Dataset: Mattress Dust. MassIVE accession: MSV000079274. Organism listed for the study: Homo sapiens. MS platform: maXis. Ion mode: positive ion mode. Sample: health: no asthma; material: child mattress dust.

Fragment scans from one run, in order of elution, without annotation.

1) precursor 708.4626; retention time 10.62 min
{"ions": [[117.0910, 21], [133.0874, 42], [144.0788, 51], [166.0896, 52], [177.1151, 41], [188.1046, 24], [210.1135, 24], [377.2145, 19], [421.2405, 21], [708.4625, 999]]}

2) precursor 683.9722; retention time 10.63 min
{"ions": [[117.0910, 342], [133.0865, 999], [144.0760, 925], [166.0894, 991], [177.1129, 979], [188.1019, 578], [210.1155, 418], [221.1403, 416], [377.2156, 426], [421.2391, 368]]}

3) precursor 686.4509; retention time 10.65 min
{"ions": [[133.0877, 43], [144.0762, 44], [166.0899, 25], [177.1112, 22], [210.1164, 26], [221.1368, 15], [375.2036, 19], [377.2162, 16], [421.2413, 16], [686.4502, 999]]}

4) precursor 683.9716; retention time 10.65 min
{"ions": [[133.0868, 783], [144.0779, 662], [166.0921, 885], [177.1127, 999], [188.1035, 544], [221.1379, 522], [311.2965, 446], [333.1894, 513], [377.2163, 715], [421.2438, 420]]}

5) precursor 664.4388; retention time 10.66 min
{"ions": [[133.0869, 71], [144.0756, 50], [166.0906, 33], [177.1117, 33], [188.1024, 30], [221.1382, 22], [377.2151, 26], [421.2400, 23], [661.4736, 22], [664.4366, 999]]}

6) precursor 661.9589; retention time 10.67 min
{"ions": [[133.0864, 451], [144.0770, 452], [166.0913, 213], [177.1112, 400], [188.1033, 123], [221.1403, 97], [232.1307, 99], [333.1925, 155], [377.2169, 167], [659.4693, 999]]}

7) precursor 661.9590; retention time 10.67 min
{"ions": [[133.0867, 551], [144.0772, 459], [166.0907, 237], [177.1127, 339], [188.1018, 205], [210.1181, 127], [221.1402, 150], [377.2158, 207], [657.3646, 139], [659.4697, 999]]}

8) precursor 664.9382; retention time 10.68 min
{"ions": [[133.0864, 21], [144.0779, 37], [166.0910, 39], [177.1142, 31], [188.1025, 23], [210.1165, 19], [221.1395, 23], [377.2165, 21], [421.2448, 25], [664.9363, 999]]}

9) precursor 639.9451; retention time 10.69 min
{"ions": [[133.0850, 916], [144.0770, 698], [166.0898, 645], [177.1119, 999], [188.1023, 393], [221.1400, 368], [311.2949, 357], [333.1875, 329], [377.2145, 505], [419.2179, 373]]}

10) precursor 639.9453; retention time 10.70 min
{"ions": [[133.0866, 999], [144.0766, 534], [166.0907, 391], [177.1118, 727], [188.1024, 350], [221.1384, 252], [289.1644, 250], [333.1876, 335], [377.2160, 327], [419.2256, 239]]}

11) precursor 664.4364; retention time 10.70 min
{"ions": [[133.0871, 41], [144.0794, 30], [166.0898, 37], [177.1140, 28], [188.1036, 29], [311.2903, 24], [377.2163, 31], [421.2447, 19], [485.3614, 22], [664.4358, 999]]}

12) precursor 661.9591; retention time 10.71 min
{"ions": [[133.0859, 177], [144.0767, 345], [177.1120, 230], [188.1048, 160], [210.1158, 203], [221.1437, 120], [377.2167, 114], [421.2440, 119], [657.3595, 102], [659.4669, 999]]}

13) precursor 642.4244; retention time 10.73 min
{"ions": [[133.0876, 58], [144.0774, 35], [166.0913, 46], [177.1134, 27], [188.1028, 21], [210.1165, 20], [221.1388, 12], [333.1890, 18], [377.2161, 41], [642.4248, 999]]}

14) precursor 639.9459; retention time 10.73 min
{"ions": [[133.0871, 999], [144.0775, 892], [166.0896, 608], [177.1132, 512], [188.1022, 333], [210.1146, 287], [333.1881, 322], [377.2209, 269], [399.2665, 272], [421.2473, 275]]}

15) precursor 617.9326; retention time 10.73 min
{"ions": [[102.0663, 116], [133.0869, 374], [144.0773, 194], [166.0898, 265], [177.1123, 339], [188.1027, 215], [221.1391, 144], [377.2148, 166], [421.2471, 136], [615.4431, 999]]}

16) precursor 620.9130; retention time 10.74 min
{"ions": [[133.0862, 35], [144.0768, 20], [166.0908, 38], [177.1136, 38], [221.1368, 15], [289.1603, 15], [333.1890, 15], [377.2185, 15], [421.2429, 15], [620.9119, 999]]}

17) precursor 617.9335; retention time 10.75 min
{"ions": [[133.0863, 999], [144.0772, 724], [166.0898, 507], [177.1129, 777], [188.1040, 457], [333.1876, 298], [377.2163, 598], [421.2361, 457], [613.3418, 408], [615.4438, 895]]}

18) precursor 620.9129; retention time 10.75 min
{"ions": [[133.0863, 50], [144.0771, 44], [166.0901, 53], [177.1134, 48], [188.1033, 21], [221.1389, 16], [333.1872, 27], [377.2147, 38], [485.3371, 16], [620.9131, 999]]}

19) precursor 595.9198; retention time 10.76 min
{"ions": [[133.0867, 999], [144.0776, 474], [166.0900, 567], [177.1128, 978], [188.1037, 412], [210.1205, 236], [289.1602, 241], [333.1933, 315], [377.2123, 428], [569.3058, 235]]}

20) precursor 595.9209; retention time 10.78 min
{"ions": [[102.0670, 157], [133.0874, 871], [144.0787, 774], [166.0903, 328], [177.1129, 999], [188.1052, 180], [221.1399, 256], [333.1942, 186], [377.2149, 338], [421.2378, 252]]}

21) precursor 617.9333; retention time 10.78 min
{"ions": [[133.0878, 735], [144.0769, 583], [166.0887, 457], [177.1129, 999], [221.1406, 355], [333.1891, 531], [377.2112, 388], [613.3454, 440], [615.4407, 644]]}

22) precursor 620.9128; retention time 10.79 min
{"ions": [[133.0851, 91], [144.0769, 93], [166.0917, 101], [177.1121, 84], [540.0133, 83], [620.9117, 999]]}

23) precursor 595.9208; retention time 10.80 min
{"ions": [[133.0861, 792], [144.0780, 821], [166.0879, 957], [177.1124, 999], [188.1037, 463], [221.1387, 469], [333.1928, 459], [377.2154, 510], [419.2211, 280], [421.2415, 300]]}

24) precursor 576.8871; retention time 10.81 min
{"ions": [[133.0853, 66], [144.0773, 54], [166.0898, 23], [177.1140, 46], [188.1039, 20], [221.1384, 22], [333.1862, 19], [377.2188, 23], [569.3125, 27], [576.8864, 999]]}

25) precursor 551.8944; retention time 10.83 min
{"ions": [[133.0873, 999], [144.0774, 752], [166.0903, 379], [177.1119, 941], [188.1035, 322], [221.1392, 357], [333.1915, 326], [377.2184, 507], [421.2415, 246], [525.2836, 333]]}

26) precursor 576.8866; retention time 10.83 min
{"ions": [[133.0866, 39], [144.0770, 55], [166.0903, 21], [177.1122, 26], [188.1035, 19], [377.2166, 27], [469.3503, 19], [525.2869, 16], [569.3097, 16], [576.8873, 999]]}

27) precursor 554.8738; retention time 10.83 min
{"ions": [[133.0869, 70], [144.0774, 43], [166.0907, 25], [177.1138, 47], [377.2134, 17], [421.2456, 25], [443.3007, 17], [525.2896, 22], [551.6300, 20], [554.8734, 999]]}

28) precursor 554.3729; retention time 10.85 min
{"ions": [[133.0867, 59], [144.0765, 64], [166.0914, 26], [177.1140, 29], [333.1902, 20], [377.2147, 27], [421.2411, 26], [525.2919, 26], [551.6330, 27], [554.3719, 999]]}

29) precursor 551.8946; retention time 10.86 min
{"ions": [[133.0870, 999], [144.0773, 594], [166.0911, 606], [177.1139, 839], [188.1036, 370], [221.1400, 217], [289.1619, 292], [333.1877, 339], [377.2145, 497], [525.2899, 345]]}

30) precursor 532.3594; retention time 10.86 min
{"ions": [[131.0732, 19], [133.0867, 44], [144.0760, 29], [166.0909, 19], [177.1134, 56], [375.2037, 18], [377.2162, 35], [421.2433, 20], [525.2893, 38], [532.3578, 999]]}

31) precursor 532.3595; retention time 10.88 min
{"ions": [[133.0862, 34], [144.0765, 36], [166.0903, 24], [177.1118, 50], [333.1908, 22], [377.2142, 24], [421.2443, 24], [481.2618, 21], [525.2854, 38], [532.3586, 999]]}

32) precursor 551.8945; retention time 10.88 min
{"ions": [[117.0967, 286], [133.0870, 628], [144.0782, 463], [166.0907, 517], [177.1147, 999], [188.1032, 435], [377.2143, 393], [421.2385, 378], [479.2424, 314], [525.2895, 265]]}

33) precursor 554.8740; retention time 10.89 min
{"ions": [[117.0882, 58], [133.0850, 83], [377.2116, 44], [525.2938, 88], [551.6343, 98], [552.6340, 49], [554.8721, 999]]}

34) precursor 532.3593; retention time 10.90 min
{"ions": [[133.0855, 52], [144.0775, 39], [166.0947, 17], [177.1144, 60], [188.1035, 15], [333.1878, 30], [377.2151, 33], [481.2570, 27], [525.2879, 58], [532.3582, 999]]}

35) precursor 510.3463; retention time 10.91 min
{"ions": [[133.0868, 57], [144.0784, 44], [166.0897, 26], [177.1131, 52], [221.1388, 16], [377.2156, 34], [421.2435, 20], [437.2346, 18], [481.2616, 20], [510.3451, 999]]}

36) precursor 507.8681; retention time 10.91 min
{"ions": [[133.0862, 999], [144.0768, 584], [166.0904, 420], [177.1122, 690], [188.1040, 319], [221.1378, 259], [333.1884, 219], [377.2182, 278], [421.2462, 284], [481.2641, 286]]}

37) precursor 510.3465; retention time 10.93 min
{"ions": [[133.0865, 50], [144.0783, 46], [166.0898, 16], [177.1124, 49], [188.1032, 23], [333.1880, 23], [377.2142, 37], [421.2378, 18], [481.2588, 21], [510.3456, 999]]}

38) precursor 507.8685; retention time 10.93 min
{"ions": [[133.0864, 999], [144.0783, 854], [166.0916, 541], [177.1131, 883], [199.0905, 211], [221.1398, 312], [333.1893, 650], [377.2171, 348], [421.2405, 346], [481.2623, 555]]}

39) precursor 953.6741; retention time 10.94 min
{"ions": [[133.0865, 16], [134.0941, 9], [175.0943, 9], [177.1120, 14], [341.3395, 6], [949.7164, 18], [950.7253, 18], [951.7291, 8], [953.6755, 999]]}

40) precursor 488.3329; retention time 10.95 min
{"ions": [[133.0861, 46], [144.0758, 48], [166.0906, 17], [177.1132, 59], [188.1043, 15], [221.1394, 34], [377.2144, 27], [437.2382, 24], [481.2623, 43], [488.3325, 999]]}

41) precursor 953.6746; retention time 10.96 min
{"ions": [[133.0874, 19], [177.1121, 15], [178.1164, 5], [221.1381, 7], [265.1612, 5], [949.7224, 17], [950.7242, 13], [951.7216, 6], [953.6742, 999]]}

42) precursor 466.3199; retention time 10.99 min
{"ions": [[437.2392, 96], [466.3196, 999]]}

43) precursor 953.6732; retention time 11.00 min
{"ions": [[866.6285, 62], [953.6727, 999]]}

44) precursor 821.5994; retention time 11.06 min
{"ions": [[133.0864, 6], [821.5981, 999]]}

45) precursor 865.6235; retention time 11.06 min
{"ions": [[177.1133, 13], [865.6215, 999]]}

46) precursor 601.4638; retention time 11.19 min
{"ions": [[601.4651, 999]]}

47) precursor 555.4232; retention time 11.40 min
{"ions": [[250.2542, 90], [552.6376, 50], [553.4068, 67], [553.6202, 38], [555.4232, 999]]}

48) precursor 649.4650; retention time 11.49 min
{"ions": [[649.4652, 999]]}

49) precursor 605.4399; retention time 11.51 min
{"ions": [[605.4379, 999]]}

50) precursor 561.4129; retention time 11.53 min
{"ions": [[215.0873, 42], [561.4129, 999]]}

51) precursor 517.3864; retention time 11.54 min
{"ions": [[516.3470, 47], [517.3865, 999]]}

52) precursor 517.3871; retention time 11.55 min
{"ions": [[293.1356, 51], [517.3870, 999]]}

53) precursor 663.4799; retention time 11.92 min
{"ions": [[171.1375, 81], [199.1680, 35], [661.4641, 82], [663.4796, 999]]}

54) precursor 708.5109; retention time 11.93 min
{"ions": [[705.4772, 70], [708.5076, 999]]}

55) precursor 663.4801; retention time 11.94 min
{"ions": [[171.1372, 31], [661.4695, 22], [663.4800, 999]]}

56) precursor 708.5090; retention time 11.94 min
{"ions": [[707.5057, 999], [708.5104, 430]]}

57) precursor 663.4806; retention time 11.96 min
{"ions": [[311.2956, 11], [663.4805, 999]]}

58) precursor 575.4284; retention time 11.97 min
{"ions": [[351.1756, 40], [575.4276, 999]]}

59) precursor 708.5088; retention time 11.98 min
{"ions": [[227.2017, 999], [228.2029, 214], [705.5195, 79], [708.5099, 708]]}

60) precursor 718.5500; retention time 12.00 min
{"ions": [[715.5250, 233], [718.5515, 999]]}

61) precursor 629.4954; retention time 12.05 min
{"ions": [[627.4803, 48], [629.4951, 999]]}

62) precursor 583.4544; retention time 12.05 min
{"ions": [[582.4023, 41], [583.4538, 999]]}

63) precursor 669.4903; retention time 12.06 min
{"ions": [[227.2044, 31], [669.4900, 999]]}

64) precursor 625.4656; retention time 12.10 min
{"ions": [[623.4805, 24], [625.4649, 999]]}

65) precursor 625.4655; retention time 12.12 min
{"ions": [[623.4875, 24], [625.4651, 999]]}

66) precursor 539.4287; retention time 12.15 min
{"ions": [[471.3435, 45], [539.4276, 999]]}

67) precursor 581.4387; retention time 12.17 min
{"ions": [[282.2802, 30], [581.4384, 999]]}

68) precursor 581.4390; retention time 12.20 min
{"ions": [[282.2776, 37], [581.4388, 999]]}

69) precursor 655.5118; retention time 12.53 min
{"ions": [[653.5080, 41], [655.5127, 999]]}

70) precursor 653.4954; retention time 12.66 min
{"ions": [[653.4947, 999]]}

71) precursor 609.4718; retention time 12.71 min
{"ions": [[255.2292, 47], [282.2804, 87], [310.3125, 47], [607.4923, 56], [609.4705, 999]]}

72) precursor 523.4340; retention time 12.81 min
{"ions": [[520.5764, 37], [523.4330, 999]]}

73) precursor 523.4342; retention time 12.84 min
{"ions": [[250.2529, 41], [520.5845, 54], [523.4339, 999]]}

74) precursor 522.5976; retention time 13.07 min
{"ions": [[520.5768, 49], [522.5989, 999]]}

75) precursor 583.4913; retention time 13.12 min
{"ions": [[581.4810, 24], [583.4910, 999]]}

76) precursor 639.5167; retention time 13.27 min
{"ions": [[283.2698, 31], [639.5157, 999]]}

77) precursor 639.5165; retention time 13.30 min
{"ions": [[311.2993, 54], [639.5173, 999]]}

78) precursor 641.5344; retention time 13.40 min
{"ions": [[639.5150, 52], [641.5341, 999]]}

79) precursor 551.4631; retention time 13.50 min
{"ions": [[550.6280, 151], [551.4635, 999], [551.6281, 49]]}

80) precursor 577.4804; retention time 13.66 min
{"ions": [[577.4808, 999]]}

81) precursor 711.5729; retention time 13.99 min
{"ions": [[709.5390, 102], [710.0311, 89], [711.5743, 999]]}

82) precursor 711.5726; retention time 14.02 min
{"ions": [[709.5213, 93], [710.0267, 103], [711.5738, 999]]}
